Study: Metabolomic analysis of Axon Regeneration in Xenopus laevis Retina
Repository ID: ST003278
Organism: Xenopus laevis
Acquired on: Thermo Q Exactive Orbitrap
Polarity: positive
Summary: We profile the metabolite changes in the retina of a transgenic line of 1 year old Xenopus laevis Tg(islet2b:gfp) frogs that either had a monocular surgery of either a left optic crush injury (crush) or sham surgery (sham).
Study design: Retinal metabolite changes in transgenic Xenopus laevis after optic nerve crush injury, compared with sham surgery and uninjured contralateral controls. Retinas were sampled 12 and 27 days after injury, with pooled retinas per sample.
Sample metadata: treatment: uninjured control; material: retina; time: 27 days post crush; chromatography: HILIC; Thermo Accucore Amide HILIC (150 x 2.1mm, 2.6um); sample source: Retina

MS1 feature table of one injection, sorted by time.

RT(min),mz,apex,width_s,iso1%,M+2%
0.80,302.2834,1.8e6,7,-,-
0.80,366.2911,1.8e6,4,-,-
0.80,371.0911,1.7e6,4,-,-
0.80,285.3272,1.7e6,8,-,-
0.80,308.2422,1.7e6,5,-,-
0.80,153.1382,1.7e6,6,-,-
0.80,208.1175,1.7e6,6,-,-
0.80,581.3641,1.7e6,4,-,-
0.80,685.3899,1.6e6,5,-,-
0.80,429.3716,1.6e6,6,-,-
0.80,472.3620,1.6e6,6,-,-
0.80,374.3405,1.6e6,4,-,-
0.80,719.3510,1.6e6,5,-,-
0.80,571.2990,1.5e6,4,31,-
0.80,338.2597,1.5e6,4,-,-
0.80,173.0781,1.5e6,9,-,-
0.80,81.0452,1.4e6,6,-,-
0.80,394.3516,1.4e6,3,-,-
0.80,285.2893,1.3e6,4,-,-
0.80,268.2110,1.3e6,4,-,-
0.80,372.2580,1.3e6,4,-,-
0.80,615.3249,1.3e6,3,28,-
0.80,123.0790,1.3e6,5,-,-
0.80,809.4816,1.2e6,5,-,-
0.80,100.1123,1.2e6,4,-,-
0.80,387.0859,1.2e6,5,-,-
0.80,270.3146,1.1e6,9,-,-
0.80,506.3229,1.1e6,7,-,-
0.80,438.3776,1.1e6,5,-,-
0.80,158.1536,1.1e6,7,-,-
0.80,115.1230,1.1e6,6,-,-
0.80,121.0162,1.1e6,7,-,-
0.80,71.0820,1.0e6,4,-,-
0.80,570.4560,1.0e6,3,-,-
0.80,228.2316,1.0e6,6,-,-
0.80,752.5134,1.0e6,6,43,-
0.80,258.2784,1.0e6,7,-,-
0.80,564.3573,1.0e6,4,-,-
0.80,481.2605,9.8e5,4,-,-
0.80,132.0030,9.7e5,6,-,-
0.80,659.3510,9.7e5,4,-,-
0.80,239.1482,9.6e5,6,-,-
0.80,625.3909,9.6e5,3,-,-
0.80,312.3615,9.0e5,7,-,-
0.80,405.0521,9.0e5,4,-,-
0.80,299.3056,8.8e5,6,-,-
0.80,424.3618,8.7e5,4,-,-
0.80,114.1277,8.6e5,6,-,-
0.80,550.3490,8.5e5,6,-,-
0.80,280.2992,8.5e5,6,-,-
0.80,526.4296,8.4e5,4,-,-
0.80,399.2495,8.4e5,6,-,-
0.80,380.3359,8.4e5,6,-,-
0.80,786.4740,8.3e5,4,-,-
0.80,557.1778,8.2e5,9,-,-
0.80,336.2732,7.9e5,9,-,-
0.80,271.2736,7.9e5,7,-,-
0.80,398.2400,7.9e5,8,-,-
0.80,460.2678,7.8e5,7,8,-
0.80,560.4140,7.7e5,6,-,-
0.80,408.3671,7.6e5,6,-,-
0.80,219.0944,7.6e5,3,-,-
0.80,669.4161,7.3e5,3,-,-
0.80,556.4400,7.1e5,3,-,-
0.80,468.3881,7.1e5,4,-,-
0.80,443.3329,7.0e5,4,-,-
0.80,416.2843,6.7e5,4,-,-
0.80,410.3463,6.6e5,5,-,-
0.80,703.3774,6.5e5,6,-,-
0.80,250.2007,6.4e5,6,-,-
0.80,529.2695,6.4e5,7,-,-
0.80,299.1204,6.4e5,6,-,-
0.80,415.3016,6.4e5,5,-,-
0.80,525.2864,6.2e5,6,-,-
0.80,482.4036,5.8e5,7,-,-
0.80,867.5229,5.7e5,5,-,-
0.80,540.3728,5.7e5,6,-,-
0.80,452.3932,5.5e5,6,-,-
0.80,440.3568,5.4e5,4,-,-
0.80,512.4141,5.2e5,4,-,-
0.80,97.0763,5.2e5,7,-,-
0.80,366.3202,5.1e5,5,-,-
0.80,459.3276,5.1e5,4,-,-
0.80,350.3254,5.1e5,7,-,-
0.80,659.5813,5.1e5,5,-,-
0.80,608.3831,4.9e5,6,-,-
0.80,429.3171,4.9e5,4,-,-
0.80,485.2439,4.8e5,9,-,-
0.80,179.0633,4.6e5,4,-,-
0.80,499.3969,4.4e5,7,-,-
0.80,164.0397,4.4e5,7,-,-
0.80,399.3070,4.4e5,7,-,-
0.80,594.3746,4.3e5,6,-,-
0.80,487.3588,4.0e5,4,-,-
0.80,401.2863,4.0e5,4,-,-
0.80,473.3431,3.9e5,4,-,-
0.80,445.3116,3.8e5,4,-,-
0.80,542.4244,3.8e5,4,-,-
0.80,484.3829,3.8e5,3,-,-
0.80,614.4816,3.7e5,4,-,-
0.80,453.1659,3.7e5,5,-,-
0.80,474.2899,3.7e5,6,-,-
0.80,396.3306,3.5e5,6,-,-
0.80,483.4072,3.5e5,4,-,-
0.80,385.2910,3.4e5,7,-,-
0.80,517.3696,3.4e5,4,-,-
0.80,371.2756,3.3e5,7,-,-
0.81,430.2421,3.3e5,4,-,-
0.85,83.0608,1.0e6,4,-,-
0.85,454.3722,4.9e5,8,-,-
0.95,104.1071,1.7e6,7,-,-
0.95,105.0424,7.4e5,6,-,-
1.02,102.0915,2.3e6,4,-,-
1.02,88.1124,1.4e6,4,-,-
1.02,79.9902,1.2e6,4,-,-
1.02,105.1105,7.1e5,4,-,-
1.02,81.0452,3.0e5,6,-,-
1.02,75.1003,2.6e5,4,-,-
1.02,95.0607,2.6e5,4,-,-
1.02,123.0790,2.5e5,4,-,-
1.02,106.0458,2.2e5,4,-,-
1.02,444.3070,1.9e5,4,-,-
1.09,453.1661,7.4e5,7,-,-
1.09,680.4783,6.4e5,7,40,-
1.09,437.1921,3.2e5,9,-,-
1.09,461.3472,3.0e5,7,-,-
1.09,473.2631,2.9e5,5,-,-
1.09,336.3097,2.8e5,7,-,-
1.09,87.6998,2.1e5,8,-,-
1.09,577.3901,1.9e5,4,-,-
1.09,482.3672,1.9e5,6,-,-
1.11,324.1503,2.4e6,6,21,-
1.11,438.3777,2.4e6,6,24,-
1.11,228.2681,2.3e6,6,14,-
1.11,144.9819,2.3e6,6,-,-
1.11,349.1823,2.2e6,6,18,-
1.11,125.1073,2.2e6,6,-,-
1.11,410.3465,2.2e6,6,28,-
1.11,488.3565,2.1e6,6,34,-
1.11,326.3773,2.0e6,6,24,-
1.11,318.2784,1.9e6,6,21,-
1.11,87.0921,1.9e6,4,-,-
1.11,277.1134,1.9e6,6,20,-
1.11,296.2940,1.8e6,6,18,-
1.11,139.1227,1.8e6,6,-,-
1.11,337.1455,1.8e6,6,21,15
1.11,415.3019,1.7e6,6,25,-
1.11,394.3517,1.7e6,6,20,-
1.11,522.3179,1.7e6,6,31,28
1.11,75.1003,1.7e6,7,-,-
1.11,424.3620,1.7e6,6,29,-
1.11,299.1204,1.6e6,6,21,-
1.11,393.2084,1.6e6,6,15,-
1.11,443.3331,1.6e6,6,16,29
1.11,173.1070,1.6e6,6,-,-
1.11,398.2403,1.6e6,4,20,-
1.11,493.3123,1.6e6,6,31,-
1.11,597.3383,1.6e6,4,-,-
1.11,396.3310,1.5e6,6,24,-
1.11,219.0945,1.5e6,6,-,-
1.11,312.2888,1.5e6,6,-,-
1.11,132.1017,1.5e6,4,-,-
1.11,141.1383,1.5e6,6,-,-
1.11,365.1563,1.5e6,6,-,-
1.11,553.3123,1.4e6,6,28,-
1.11,314.3044,1.3e6,6,20,-
1.11,487.3592,1.3e6,6,-,-
1.11,460.2680,1.3e6,6,27,-
1.11,100.1123,1.3e6,6,-,-
1.11,352.1815,1.3e6,6,22,-
1.11,270.2785,1.3e6,6,-,-
1.11,123.0791,1.3e6,7,-,-
1.11,444.3304,1.3e6,6,36,-
1.11,321.1302,1.3e6,6,-,-
1.11,459.3279,1.3e6,6,30,-
1.11,409.1824,1.3e6,6,-,-
1.11,631.2995,1.3e6,6,34,40
1.11,380.3359,1.3e6,6,24,-
1.11,118.0863,1.2e6,6,-,-
1.11,429.3176,1.2e6,6,25,-
1.11,348.3251,1.2e6,6,26,30
1.11,212.1488,1.2e6,6,-,-
1.11,587.2734,1.2e6,6,-,-
1.11,106.0459,1.2e6,6,-,-
1.11,449.2862,1.2e6,6,27,-
1.11,366.3204,1.2e6,6,23,-
1.11,331.2082,1.2e6,6,-,-
1.11,537.3384,1.1e6,6,30,-
1.11,527.2733,1.1e6,6,32,30
1.11,111.0918,1.1e6,6,-,-
1.11,478.2918,1.1e6,6,29,33
1.11,641.3646,1.1e6,6,36,-
1.11,581.3646,1.1e6,6,29,-
1.11,445.3123,1.1e6,6,-,-
1.11,268.2111,1.1e6,6,-,-
1.11,277.1042,1.1e6,6,-,-
1.11,483.2472,1.0e6,6,29,26
1.11,153.1383,1.0e6,6,-,-
1.11,453.2083,1.0e6,4,-,-
1.11,242.2836,1.0e6,6,-,-
